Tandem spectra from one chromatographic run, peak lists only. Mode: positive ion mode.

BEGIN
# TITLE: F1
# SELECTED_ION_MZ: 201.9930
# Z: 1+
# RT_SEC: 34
ProductMz|I
178.9776|3
150.9819|5
148.0187|67
130.0083|100
128.9509|6
120.0241|29
102.0138|7
97.0082|78
78.9978|28
END

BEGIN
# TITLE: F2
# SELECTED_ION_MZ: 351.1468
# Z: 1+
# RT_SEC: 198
ProductMz|I
351.1439|100
333.1345|40
333.1000|18
315.1240|28
305.1385|29
305.1025|21
291.1232|26
287.1282|36
273.1126|22
269.1174|18
259.1330|16
255.1010|21
245.1172|25
245.0816|14
241.1228|16
231.1032|16
229.0873|17
227.1067|22
219.1020|14
217.1224|15
217.0855|20
213.1277|16
213.0911|18
203.1076|19
201.0909|20
199.1118|21
189.0917|17
185.0967|17
175.0755|21
173.0961|14
161.0964|14
157.1015|17
151.0757|15
147.0808|19
135.0808|14
109.0653|16
END

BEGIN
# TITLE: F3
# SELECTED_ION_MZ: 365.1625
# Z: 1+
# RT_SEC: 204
ProductMz|I
365.1573|100
347.1507|56
347.1131|39
329.1393|37
329.1032|24
319.1546|24
311.1295|22
301.1440|39
301.1078|38
287.1283|27
287.0928|22
283.1334|34
273.1136|22
259.1330|27
259.0980|20
255.1388|24
255.1022|22
241.1222|30
231.1021|23
227.1062|27
217.0868|19
213.1277|24
213.0917|18
203.1073|24
201.0914|19
199.1130|20
189.0918|19
185.0971|20
175.0762|21
173.0967|21
163.0759|21
161.0965|20
145.1015|19
135.0810|22
123.0807|20
99.0447|20
END

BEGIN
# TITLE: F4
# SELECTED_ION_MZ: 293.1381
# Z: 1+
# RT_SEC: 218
ProductMz|I
293.1369|100
275.1653|16
275.1288|48
275.0927|23
257.1164|21
247.1335|28
247.0966|22
233.1169|40
233.0808|30
229.1581|17
229.1227|35
229.0865|16
219.1015|21
215.1069|31
215.0718|17
205.1228|19
205.0868|16
201.1279|17
201.0908|25
191.1063|25
189.0909|17
187.1120|36
187.0758|24
177.0911|18
173.0961|37
161.0962|26
159.1168|26
159.0806|25
145.1013|32
135.0807|20
133.1014|23
131.0856|16
119.0858|18
105.0706|17
99.0445|23
93.0704|24
END

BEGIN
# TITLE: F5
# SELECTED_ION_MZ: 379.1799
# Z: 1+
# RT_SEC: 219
ProductMz|I
379.1757|100
361.1660|75
361.1286|40
343.1552|56
343.1178|26
333.1712|36
333.1342|29
315.1598|45
315.1232|34
301.1443|29
301.1091|36
297.1492|32
283.1339|36
273.1130|33
269.1193|29
259.1339|25
255.1013|29
241.1224|29
231.1023|26
229.1232|25
227.1081|37
215.1077|27
213.0904|31
201.0915|24
199.1131|30
189.0916|26
177.0914|24
173.0969|24
163.0759|28
161.0968|26
159.0809|26
149.0962|31
145.1016|26
135.0809|25
119.0861|26
109.0653|27
END

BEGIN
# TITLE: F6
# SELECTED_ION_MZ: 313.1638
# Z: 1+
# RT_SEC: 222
ProductMz|I
313.1631|100
295.1193|13
263.0931|10
253.1054|12
249.1494|11
249.1108|14
235.1324|12
235.0972|22
231.1377|12
221.1155|13
217.1224|13
217.0866|13
207.1021|18
203.1068|15
193.0862|15
191.1065|11
189.1275|12
189.0913|19
179.0711|11
175.1118|15
175.0752|16
165.0913|14
161.0962|18
159.1171|11
159.0811|10
157.1022|10
151.0753|12
147.1174|11
147.0803|14
145.1014|11
135.0810|11
133.1013|13
119.0861|18
109.0653|15
107.0862|10
105.0708|10
END

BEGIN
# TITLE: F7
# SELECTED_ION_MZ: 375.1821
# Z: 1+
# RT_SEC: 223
ProductMz|I
375.1814|100
357.1722|72
357.1336|73
340.1477|37
339.1604|39
339.1231|39
329.1752|41
329.1394|37
322.1363|28
315.1606|28
315.1271|37
311.1654|44
311.1282|28
297.1492|39
297.1126|36
280.1262|27
279.1017|27
255.1385|28
241.1227|31
227.1072|44
225.1282|29
223.1117|27
217.0874|29
211.1123|28
183.1173|26
175.0760|28
173.0964|27
161.0966|34
149.0967|28
137.0600|32
135.0806|26
123.0809|28
121.0653|31
111.0809|28
109.0655|35
97.0655|26
END

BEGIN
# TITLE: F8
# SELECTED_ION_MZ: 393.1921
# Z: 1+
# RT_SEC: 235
ProductMz|I
375.1810|100
375.1399|82
357.1700|54
347.1491|41
333.1344|42
329.1758|63
329.1382|67
315.1534|47
315.1295|45
311.1646|42
301.1441|54
297.1492|38
287.1291|43
283.1337|57
273.1125|41
269.1182|58
241.1229|42
227.1070|51
215.1072|41
199.1120|39
189.0913|57
185.0965|44
173.0966|41
167.0704|43
163.0757|42
157.1014|49
147.0807|39
145.1015|40
137.0600|41
135.0805|54
133.1015|40
123.0809|42
121.0653|38
109.0654|42
107.0860|45
93.0706|45
END

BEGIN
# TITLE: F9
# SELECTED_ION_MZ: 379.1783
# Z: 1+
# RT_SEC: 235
ProductMz|I
379.1743|100
361.1648|60
361.1272|30
343.1545|38
315.1594|35
301.1441|38
301.1075|36
297.1484|32
287.1287|24
283.1331|32
273.1489|24
269.1538|25
259.1336|25
259.0976|25
257.1176|24
255.1390|43
255.1024|24
245.1176|24
241.1217|31
231.1018|24
227.1068|26
213.1280|24
203.1079|27
199.1118|28
189.0914|24
185.0968|26
173.0962|32
159.0804|26
157.1018|25
151.0756|24
149.0963|25
147.0807|31
145.1015|34
121.0653|25
119.0855|28
109.0651|27
END

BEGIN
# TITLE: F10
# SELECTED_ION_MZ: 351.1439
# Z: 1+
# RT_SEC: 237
ProductMz|I
351.1428|100
333.1705|46
333.1328|41
319.1200|22
315.1592|34
305.1394|26
291.1237|36
287.1649|41
287.1283|36
273.1487|27
273.1129|44
259.1342|30
245.1171|34
241.1228|26
231.1375|22
231.1013|30
229.1219|25
227.1413|21
227.1062|43
217.1225|21
217.0850|25
213.1278|22
203.1073|30
199.1119|26
189.0904|21
187.1125|23
185.0961|31
177.0918|22
173.0959|23
171.1168|25
161.0961|31
145.1016|26
137.0600|22
135.0809|22
123.0806|22
107.0861|22
END

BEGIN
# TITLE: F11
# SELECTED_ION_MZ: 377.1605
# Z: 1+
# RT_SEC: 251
ProductMz|I
377.1584|100
359.1866|37
359.1492|37
341.1761|20
341.1414|21
331.1919|19
331.1544|24
317.1396|16
313.1804|20
313.1442|22
299.1653|24
299.1291|30
285.1495|20
271.1339|22
257.1167|19
253.1219|17
243.1012|18
229.1224|23
211.1123|18
203.1072|16
189.0918|16
173.0965|23
163.0760|16
161.0964|19
159.0810|16
149.0963|19
145.1015|17
133.1014|17
131.0859|17
123.0811|16
119.0857|21
109.0652|17
107.0862|18
99.0447|21
83.0499|16
81.0706|15
END

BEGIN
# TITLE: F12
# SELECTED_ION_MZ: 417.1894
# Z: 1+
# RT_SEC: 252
ProductMz|I
417.1944|100
399.1807|42
371.1871|22
371.1481|14
357.1705|14
353.1744|23
339.1606|19
297.1129|16
243.1015|14
211.1120|20
203.1068|16
189.0915|17
187.1124|17
175.0761|20
173.0963|22
167.0707|14
163.0759|15
161.0963|16
159.1173|19
157.1014|16
151.0759|19
147.0808|15
139.0756|14
137.0966|16
135.0807|24
125.0598|16
123.0810|24
121.1017|20
119.0859|24
109.0655|22
107.0861|20
105.0705|19
99.0445|34
95.0862|21
95.0498|15
93.0705|17
END

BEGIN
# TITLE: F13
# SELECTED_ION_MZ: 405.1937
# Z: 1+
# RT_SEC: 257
ProductMz|I
405.1906|100
387.2198|28
387.1871|43
369.1696|30
359.1849|20
345.1387|19
341.1761|22
327.1620|26
327.1243|22
313.1805|21
299.1357|21
281.1187|20
267.1379|21
256.1337|25
229.1229|21
225.1285|20
213.1278|21
173.1330|20
173.0967|27
169.0861|22
159.1172|25
159.0806|20
157.1014|23
149.0964|20
147.0806|23
145.1017|25
135.0805|23
133.1019|28
123.0809|20
121.1017|23
119.0862|34
109.1018|20
109.0653|28
107.0861|25
95.0862|20
95.0497|20
END

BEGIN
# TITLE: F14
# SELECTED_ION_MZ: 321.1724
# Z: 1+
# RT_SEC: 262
ProductMz|I
321.1698|100
303.1964|16
303.1597|53
303.1228|26
289.1443|17
289.1072|19
285.1493|22
275.1649|31
275.1286|18
261.1497|30
261.1125|26
257.1541|37
247.1338|16
243.1383|33
243.1015|24
233.1177|15
229.1587|18
229.1221|30
225.1286|17
215.1429|28
215.1075|22
201.1273|32
201.0916|30
197.1326|15
187.1114|26
175.1120|16
173.1325|18
173.0964|23
161.0965|17
159.1167|23
157.1014|18
145.1012|20
135.0807|15
133.1013|21
119.0862|18
105.0704|21
END

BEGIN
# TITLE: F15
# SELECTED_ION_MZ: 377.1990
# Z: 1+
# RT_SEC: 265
ProductMz|I
377.1978|100
359.1868|65
359.1472|33
345.1340|27
341.1750|28
341.1396|25
331.1914|31
331.1540|23
313.1805|32
303.1602|25
299.1647|32
299.1287|38
285.1493|29
285.1137|24
281.1544|27
271.1338|26
267.1389|22
257.1181|27
253.1223|22
243.1022|26
215.1078|21
201.0919|23
197.1333|23
189.0909|31
171.1176|23
161.0967|26
145.1017|22
135.0806|37
119.0861|28
109.0656|22
107.0860|25
105.0705|23
95.0863|22
95.0499|23
93.0705|21
81.0705|22
END

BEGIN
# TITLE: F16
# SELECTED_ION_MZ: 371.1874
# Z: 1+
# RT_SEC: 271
ProductMz|I
371.1858|100
353.1740|29
353.1377|27
336.1905|23
336.1524|18
325.1808|23
325.1439|20
311.1638|14
311.1292|15
307.1654|13
297.1497|14
265.1248|15
241.1227|14
229.1234|16
219.1009|14
215.1070|13
191.0709|14
189.0914|17
187.1113|14
173.0963|17
170.1182|21
161.0962|15
159.1174|17
153.0915|19
151.0756|13
149.0963|19
145.1017|16
139.0755|17
135.0807|23
133.1013|19
119.0859|18
109.1018|13
109.0652|16
107.0860|31
93.0706|17
81.0705|21
END

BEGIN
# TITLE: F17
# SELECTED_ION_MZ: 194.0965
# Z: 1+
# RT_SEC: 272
ProductMz|I
194.0971|100
180.0121|1
135.0443|15
107.0498|1
END

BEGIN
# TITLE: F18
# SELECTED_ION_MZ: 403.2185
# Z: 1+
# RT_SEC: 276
ProductMz|I
403.2128|100
385.2027|50
385.1629|28
371.1486|22
357.2076|19
357.1689|18
343.1540|19
339.1972|18
325.1803|29
325.1434|18
311.1648|17
297.1860|17
297.1496|19
241.1228|18
229.1229|20
201.0919|18
199.1126|21
189.0919|20
187.1125|17
185.1328|16
171.1172|18
161.0964|17
151.0764|20
149.0968|20
145.1017|17
137.0969|17
133.1017|23
123.0810|22
121.1019|17
119.0861|20
109.0658|22
107.0864|25
105.0706|21
95.0862|26
95.0500|17
93.0705|18
END

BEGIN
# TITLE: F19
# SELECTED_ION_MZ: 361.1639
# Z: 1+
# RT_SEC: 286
ProductMz|I
361.1630|100
343.1911|44
343.1545|30
329.1763|21
329.1393|27
329.1088|27
315.1594|33
311.1280|24
301.1806|22
301.1447|40
301.1076|28
297.1493|20
283.1700|31
283.1332|28
269.1178|22
259.1335|19
255.1379|28
241.1229|32
227.1431|21
227.1073|26
213.1281|21
189.0913|19
183.0656|36
173.0967|25
171.1176|19
159.1173|22
159.0809|21
149.0965|25
135.0809|22
133.1018|21
121.1017|20
109.0655|25
107.0860|21
105.0705|18
95.0862|23
81.0706|19
END

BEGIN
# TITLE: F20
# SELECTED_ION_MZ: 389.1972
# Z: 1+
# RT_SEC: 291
ProductMz|I
389.1945|100
371.2244|27
371.1825|28
357.1691|25
353.2127|15
343.2277|14
343.1900|13
329.1752|17
325.2162|14
315.1599|12
311.1650|22
241.1212|12
213.1277|12
185.1327|12
179.0709|17
175.1122|13
173.0971|17
171.1165|14
163.0754|13
161.0967|20
159.1174|14
151.0746|13
147.1172|13
145.1015|15
135.0808|17
133.0654|12
131.0860|14
123.1174|13
123.0809|13
119.0860|21
109.1016|19
107.0862|16
95.0863|17
95.0497|12
93.0707|13
81.0706|17
END

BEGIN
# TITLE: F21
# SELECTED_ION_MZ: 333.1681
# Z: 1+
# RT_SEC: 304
ProductMz|I
333.1686|100
315.1963|20
315.1601|9
301.1441|10
297.1867|9
287.2015|10
287.1647|8
273.1853|8
273.1498|11
269.1907|8
259.1335|7
255.1753|8
255.1386|7
241.1236|8
227.1436|9
213.1278|13
199.1486|7
199.1128|7
197.0974|7
187.1118|6
185.1328|8
183.1173|6
175.1123|7
171.1174|11
161.0966|6
157.1022|9
145.1016|11
135.0812|8
133.1013|8
123.1170|7
121.1014|6
119.0860|10
109.0654|7
107.0862|8
105.0706|8
95.0860|7
END

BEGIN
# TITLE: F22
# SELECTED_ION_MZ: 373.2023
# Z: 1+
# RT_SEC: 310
ProductMz|I
373.1998|100
355.2280|10
355.1902|17
355.1532|7
341.1759|12
337.1794|8
327.2325|18
327.1975|9
313.1811|14
313.1433|6
299.1629|6
299.1288|6
295.1698|11
285.1514|7
271.1702|6
253.1233|10
239.1077|6
225.1289|7
211.1114|8
175.1121|5
171.1176|6
163.1121|7
159.1171|7
159.0815|5
157.1017|6
149.0966|6
145.1014|10
135.0807|7
133.1015|11
119.0859|11
109.1016|6
107.0861|12
105.0702|7
95.0861|11
93.0704|7
81.0707|8
END

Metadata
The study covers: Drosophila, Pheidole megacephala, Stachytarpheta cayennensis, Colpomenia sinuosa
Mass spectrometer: Q Exactive
Run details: extract: methanol (100%); method: C18 reverse phase, positive mode, Q Exactive; latitude and longitude as deposited: 21.59 N, 157.96 W; material: seawater dissolved organic matter
Data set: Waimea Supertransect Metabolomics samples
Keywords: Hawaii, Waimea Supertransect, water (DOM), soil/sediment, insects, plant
